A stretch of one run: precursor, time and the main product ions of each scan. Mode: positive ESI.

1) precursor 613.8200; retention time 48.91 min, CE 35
(351.1313 317) (354.3332 480) (370.9162 213) (373.2508 182) (480.4229 284) (483.4639 223) (499.3049 673) (585.8814 999) (597.3547 732) (601.8368 540)

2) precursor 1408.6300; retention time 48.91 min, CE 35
(557.3057 98) (804.0306 191) (830.7034 239) (911.7273 98) (1109.7939 664) (1136.6096 214) (1278.7815 269) (1307.0272 999) (1328.2588 776) (1373.3505 531) (1389.9546 252) (1391.8536 409)

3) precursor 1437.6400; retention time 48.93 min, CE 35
(476.7543 297) (548.9885 226) (600.1642 292) (1100.7524 390) (1251.0345 491) (1290.4948 462) (1341.4529 634) (1384.8641 999)

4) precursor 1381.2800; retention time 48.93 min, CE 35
(630.2984 682) (642.5610 373) (664.9698 428) (1095.3615 425) (1103.9401 657) (1130.7483 317) (1205.3389 172) (1206.0405 801) (1236.5205 154) (1267.3456 999) (1297.2496 205) (1346.3552 215) (1350.4136 401) (1352.9491 363)

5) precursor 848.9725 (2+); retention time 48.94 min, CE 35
(638.8569 223) (703.5965 196) (714.4968 384) (730.3574 477) (769.6712 210) (787.5018 218) (831.9494 124) (910.6680 376) (967.7358 999) (968.7712 168) (1080.7845 316) (1139.6572 283) (1276.7632 565) (1440.8038 892)

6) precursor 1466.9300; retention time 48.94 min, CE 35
(603.7126 148) (1004.9453 444) (1043.7417 539) (1077.7646 139) (1147.4729 315) (1157.6245 120) (1359.6792 365) (1449.4171 999)

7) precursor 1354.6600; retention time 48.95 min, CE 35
(419.4302 140) (439.0066 261) (469.1375 172) (482.0353 168) (673.0906 327) (775.7035 431) (856.2869 474) (950.9565 413) (1168.0658 999) (1197.3872 554) (1325.1733 212) (1335.6755 160) (1337.3491 480)

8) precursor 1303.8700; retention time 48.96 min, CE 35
(427.1263 48) (650.4237 68) (734.2892 217) (827.5413 490) (852.7224 396) (977.9454 675) (1018.4523 749) (1117.1978 255) (1129.5496 60) (1249.4415 809) (1263.5034 384) (1268.8538 85) (1270.6976 79) (1283.6377 999)

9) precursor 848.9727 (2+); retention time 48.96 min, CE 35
(715.4900 437) (769.7770 474) (787.4846 461) (832.0451 361) (910.6196 999) (967.6631 599) (968.5711 352) (983.4283 578) (984.3940 401) (1276.8088 642) (1277.9585 835) (1441.1124 877) (1442.0831 485) (1696.6794 346)

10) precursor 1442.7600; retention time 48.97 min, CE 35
(503.0737 138) (693.0032 999) (939.5746 918) (1242.8888 778) (1362.6880 235)

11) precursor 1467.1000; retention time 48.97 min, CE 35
(660.5095 396) (789.0963 725) (1208.2875 834) (1338.4619 782) (1359.7461 320) (1367.5796 390) (1381.8291 319) (1441.6772 999)

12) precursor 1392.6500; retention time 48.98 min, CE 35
(725.9458 308) (1355.2224 999)

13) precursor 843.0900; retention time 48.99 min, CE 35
(430.7030 340) (564.2430 392) (566.4247 498) (589.9764 420) (632.0386 379) (642.8050 395) (677.4273 400) (718.9731 400) (813.7101 474) (814.3902 999) (817.4968 768) (828.4391 369) (829.3301 434) (830.3590 486)

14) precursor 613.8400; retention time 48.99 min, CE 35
(354.1487 361) (389.3455 108) (396.9491 594) (419.1696 166) (482.1863 108) (486.1861 127) (500.2874 704) (517.2391 187) (576.0762 145) (580.4755 209) (581.6234 999) (585.4508 453) (595.2933 274) (596.1871 687)

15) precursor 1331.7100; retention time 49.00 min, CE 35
(401.6766 356) (525.8892 343) (665.2770 329) (1075.3708 404) (1092.2156 175) (1117.7444 225) (1197.8735 999) (1203.9330 919) (1296.3827 437)

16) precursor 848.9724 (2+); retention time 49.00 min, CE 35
(730.3603 332) (757.4776 423) (769.4086 504) (816.4621 394) (910.7847 430) (911.6285 462) (919.5571 476) (967.4322 772) (968.5434 592) (1042.9729 540) (1098.3732 582) (1276.8267 776) (1407.0548 423) (1441.9186 999)

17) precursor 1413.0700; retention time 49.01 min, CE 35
(418.1107 143) (480.0930 417) (825.3120 872) (834.5089 979) (897.6863 384) (1227.8706 223) (1304.0576 667) (1334.7712 949) (1376.6326 129) (1378.2162 183) (1384.7327 373) (1395.0381 999) (1395.7823 227)

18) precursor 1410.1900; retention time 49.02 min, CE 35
(493.9815 114) (925.4003 418) (953.7272 312) (1097.1116 335) (1168.0609 305) (1248.6403 999) (1316.2202 191) (1320.0471 591) (1345.3699 535) (1391.6016 100) (1396.0262 189)

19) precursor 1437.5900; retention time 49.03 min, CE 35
(600.4340 274) (849.1323 444) (1067.7230 999) (1083.5514 985) (1095.3667 199) (1211.6995 782) (1224.7820 297) (1278.6300 412) (1323.5027 846) (1349.6967 273) (1389.6418 310) (1419.4958 484)

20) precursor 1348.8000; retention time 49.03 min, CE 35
(502.4224 657) (887.7092 288) (1167.0015 696) (1174.6753 780) (1177.2695 131) (1193.8080 921) (1206.2523 844) (1217.0604 119) (1235.6461 240) (1331.2072 999)

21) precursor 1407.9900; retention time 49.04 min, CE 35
(550.6561 181) (1182.4193 98) (1278.1730 446) (1293.5177 999)

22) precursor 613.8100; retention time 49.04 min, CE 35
(420.0375 139) (433.4872 239) (445.2379 101) (470.1263 999) (483.4462 162) (500.5719 240) (508.5336 106) (509.3547 111) (533.4654 159) (568.1896 124) (569.0737 399) (595.1797 98) (596.6103 233) (597.3258 670)

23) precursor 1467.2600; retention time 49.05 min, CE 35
(405.7047 193) (714.6830 191) (808.6527 60) (1056.6631 175) (1410.9589 999) (1416.3494 452) (1445.7469 294)

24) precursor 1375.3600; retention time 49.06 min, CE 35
(508.3823 81) (660.7953 209) (871.4037 187) (1018.5171 168) (1067.5929 223) (1068.4762 152) (1074.2886 103) (1128.1208 301) (1140.7847 999) (1193.2009 393) (1229.9307 614) (1243.5984 708) (1271.1852 292) (1277.9974 155)

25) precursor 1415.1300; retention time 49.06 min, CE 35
(376.2539 217) (633.5108 999) (1262.5585 247)

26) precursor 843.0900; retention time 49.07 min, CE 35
(712.6584 300) (784.6456 901) (825.6627 999) (830.9831 852)

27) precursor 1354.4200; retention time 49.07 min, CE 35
(649.5350 151) (671.6516 214) (862.2762 177) (865.6102 167) (898.3730 91) (1022.7092 274) (1071.2849 205) (1120.4647 388) (1234.1604 280) (1267.5195 263) (1311.8097 569) (1329.9749 999)

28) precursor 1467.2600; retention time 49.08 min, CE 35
(603.9828 667) (611.4397 288) (1037.9659 190) (1177.5243 542) (1345.2854 110) (1391.1785 66) (1422.7977 999)

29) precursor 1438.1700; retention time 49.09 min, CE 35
(421.8920 78) (647.8661 440) (827.5500 830) (842.7391 369) (905.5266 999) (923.7296 399) (973.9341 276) (1078.7400 571) (1083.5083 329) (1177.2915 325) (1421.1779 481)

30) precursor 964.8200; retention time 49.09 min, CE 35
(798.9493 683) (831.4269 379) (841.7679 432) (855.8322 344) (871.7521 961) (896.9920 458) (909.5290 390) (924.3577 534) (934.4337 999) (936.3754 374) (943.7266 972) (945.3945 594) (947.6882 636) (953.0237 552)

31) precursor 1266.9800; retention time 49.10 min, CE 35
(665.5997 302) (678.5168 300) (1037.6689 496) (1044.2024 422) (1120.7198 432) (1145.2909 309) (1157.4640 671) (1208.4502 458) (1209.3575 525) (1216.5874 550) (1245.5193 267) (1246.6775 268) (1248.7318 999) (1250.7576 302)

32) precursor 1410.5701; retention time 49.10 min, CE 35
(605.2729 472) (727.4349 740) (916.8669 684) (1109.6006 277) (1130.6085 361) (1281.0266 143) (1295.6343 331) (1305.6616 451) (1311.1970 196) (1375.6998 455) (1383.0697 999)

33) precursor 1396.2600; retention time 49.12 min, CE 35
(1135.2437 642) (1324.0586 770) (1355.2245 931) (1372.1741 999)

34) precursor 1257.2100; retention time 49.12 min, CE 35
(409.8818 306) (453.4297 201) (545.5433 360) (924.0560 177) (932.8185 237) (1016.3794 203) (1113.3142 152) (1140.1796 253) (1157.7620 326) (1168.1672 189) (1222.7389 268) (1238.7145 999) (1241.0613 108)

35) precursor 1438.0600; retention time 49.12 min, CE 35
(1108.0505 479) (1113.1613 857) (1186.6799 333) (1244.7554 742) (1258.0312 297) (1309.4027 967) (1369.0868 712) (1419.7450 999)

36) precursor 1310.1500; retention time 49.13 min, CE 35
(712.4121 157) (756.7909 414) (895.9460 224) (1020.6969 107) (1087.3641 80) (1174.9296 434) (1184.3408 999) (1278.3967 196) (1292.4631 113)

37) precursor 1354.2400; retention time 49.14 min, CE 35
(395.9308 267) (764.5469 106) (1050.3635 410) (1174.6184 101) (1236.6688 406) (1254.9666 400) (1310.8916 513) (1320.1136 446) (1336.7404 999)

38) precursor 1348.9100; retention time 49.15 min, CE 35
(392.0368 144) (752.3664 249) (1172.5105 999) (1320.7068 754) (1331.2395 877)

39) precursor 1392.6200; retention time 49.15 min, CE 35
(970.4630 70) (1063.0939 298) (1100.6296 110) (1319.6437 999) (1321.6375 204) (1374.9174 191)

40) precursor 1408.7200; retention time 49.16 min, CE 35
(439.3410 712) (440.2067 346) (665.3149 440) (678.4792 256) (799.7212 999) (832.8558 207) (979.8776 185) (1269.9091 185) (1278.8682 396) (1279.6163 594) (1346.2653 734) (1356.7102 490) (1390.9421 753) (1391.8425 467)

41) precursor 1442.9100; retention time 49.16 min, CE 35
(659.8466 999) (686.1266 600) (900.5986 120) (959.5952 350) (1117.6902 221) (1341.0076 162) (1418.3204 984) (1425.8713 544)

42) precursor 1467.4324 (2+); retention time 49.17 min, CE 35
(1867.6993 264) (1900.5851 122) (1919.9740 172) (1926.9564 266) (1938.8568 133) (1945.1443 303) (1953.6321 301) (1960.6526 198) (1971.5764 158) (1977.2260 114) (1978.0662 132) (1980.3805 185) (1981.5212 999) (1990.8201 249)

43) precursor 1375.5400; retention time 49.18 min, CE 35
(510.3548 168) (967.3948 699) (1135.6370 999) (1146.7424 232) (1214.5188 681) (1228.6650 514) (1245.4307 216) (1246.8492 432) (1343.0525 247) (1346.9065 200)

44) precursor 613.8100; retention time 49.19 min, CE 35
(225.8645 259) (354.1537 202) (457.1957 614) (470.4019 999) (477.4661 566) (485.4006 261) (490.5036 503) (527.3964 440) (551.3828 198) (556.3860 792) (562.8119 208) (592.4099 769) (593.5662 510) (597.4609 799)

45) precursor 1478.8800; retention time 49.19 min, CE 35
(601.2920 120) (1221.6106 136) (1275.1492 460) (1282.2250 78) (1298.3700 94) (1406.2666 999) (1421.6869 271) (1444.9967 62) (1461.7642 188)

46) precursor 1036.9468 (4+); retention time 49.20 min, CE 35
(975.6702 305) (978.4089 287) (983.0044 500) (992.1974 277) (1014.4631 404) (1015.8370 481) (1018.9321 999) (1023.4976 994) (1861.8602 468) (1876.7892 267) (1953.6498 755) (1960.5892 627) (1987.6046 858) (1988.9836 613)

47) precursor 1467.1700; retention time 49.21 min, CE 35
(661.4706 142) (818.5258 202) (931.1603 126) (1031.8148 332) (1117.9177 466) (1232.1255 219) (1339.7363 999) (1363.5775 63) (1422.7902 172) (1443.9313 586) (1448.7809 344) (1449.9445 58)

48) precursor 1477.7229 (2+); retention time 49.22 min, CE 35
(1850.1882 64) (1901.8068 53) (1926.7719 47) (1930.8090 63) (1958.8204 148) (1974.0548 161) (1980.9852 93) (1982.2260 208) (1986.2538 302) (1989.1732 656) (1990.5546 238) (1992.1354 210) (1993.8221 999) (1996.0026 426)

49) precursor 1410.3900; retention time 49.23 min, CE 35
(391.4277 198) (718.6610 999) (723.4694 287) (1012.8678 545) (1284.7477 945) (1377.9564 348)

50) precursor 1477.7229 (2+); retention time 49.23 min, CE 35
(1898.1140 198) (1908.3724 299) (1927.9081 266) (1935.1764 999) (1940.8132 499) (1947.1705 189) (1949.9379 352) (1953.7804 291) (1958.1414 424) (1964.6725 924) (1977.8909 244) (1986.0680 217) (1990.8879 605) (1994.3285 205)

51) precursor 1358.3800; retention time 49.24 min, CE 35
(496.3358 149) (593.4377 91) (987.0363 193) (1020.8574 154) (1047.0479 352) (1062.9818 327) (1130.7063 345) (1139.5182 999) (1151.8966 175) (1193.0806 312) (1242.7932 179) (1327.8699 487) (1329.7573 174)

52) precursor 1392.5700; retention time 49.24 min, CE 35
(630.2751 405) (1137.7272 958) (1198.4447 318) (1275.2365 187) (1347.7206 447) (1365.8696 999) (1375.7229 578)

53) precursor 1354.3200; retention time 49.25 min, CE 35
(905.5554 74) (1021.5201 68) (1147.9128 999) (1311.8562 209) (1327.2799 281) (1333.7358 177) (1335.8923 183)

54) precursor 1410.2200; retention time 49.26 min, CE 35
(650.9858 896) (980.8048 930) (1055.5282 793) (1121.9563 999)

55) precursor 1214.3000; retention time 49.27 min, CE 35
(416.7180 179) (962.8938 100) (1048.5757 303) (1056.5344 111) (1068.3503 54) (1085.5740 86) (1114.3219 86) (1169.4065 999) (1170.9109 90)

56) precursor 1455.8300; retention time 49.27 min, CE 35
(454.4354 324) (492.3941 186) (514.9921 136) (921.4147 125) (1132.2469 106) (1220.5840 222) (1280.0303 999) (1423.1310 515)

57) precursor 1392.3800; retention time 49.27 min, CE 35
(387.6966 210) (589.5462 543) (675.2710 240) (1148.4731 256) (1201.2810 494) (1307.6653 999) (1374.2722 935)

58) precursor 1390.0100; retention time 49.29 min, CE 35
(726.4234 150) (871.9921 78) (885.4904 149) (923.5145 125) (1106.8394 62) (1114.5830 394) (1238.2195 167) (1240.2319 277) (1261.7469 177) (1343.1321 262) (1359.4403 562) (1365.9449 57) (1368.6980 160) (1371.6569 999)

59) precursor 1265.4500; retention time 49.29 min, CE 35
(685.6029 406) (771.4310 382) (824.5154 806) (865.4457 525) (886.3630 862) (922.1808 603) (972.1215 385) (1014.3359 480) (1098.5803 485) (1165.6277 404) (1167.0005 402) (1238.3450 416) (1244.8798 357) (1247.1836 999)

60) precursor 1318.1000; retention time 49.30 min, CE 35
(472.3848 552) (634.3286 300) (736.4649 494) (807.3484 999) (945.7006 181) (967.0206 622) (1245.6537 242) (1264.8171 440) (1272.2910 575) (1274.9243 470) (1289.8499 233) (1293.4493 542) (1301.7771 407)

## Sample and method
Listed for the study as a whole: food metagenome, blank sample
Mass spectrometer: LTQ-FT (Thermo Fisher Scientific)
Run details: organism: food metagenome; food: Bread
Data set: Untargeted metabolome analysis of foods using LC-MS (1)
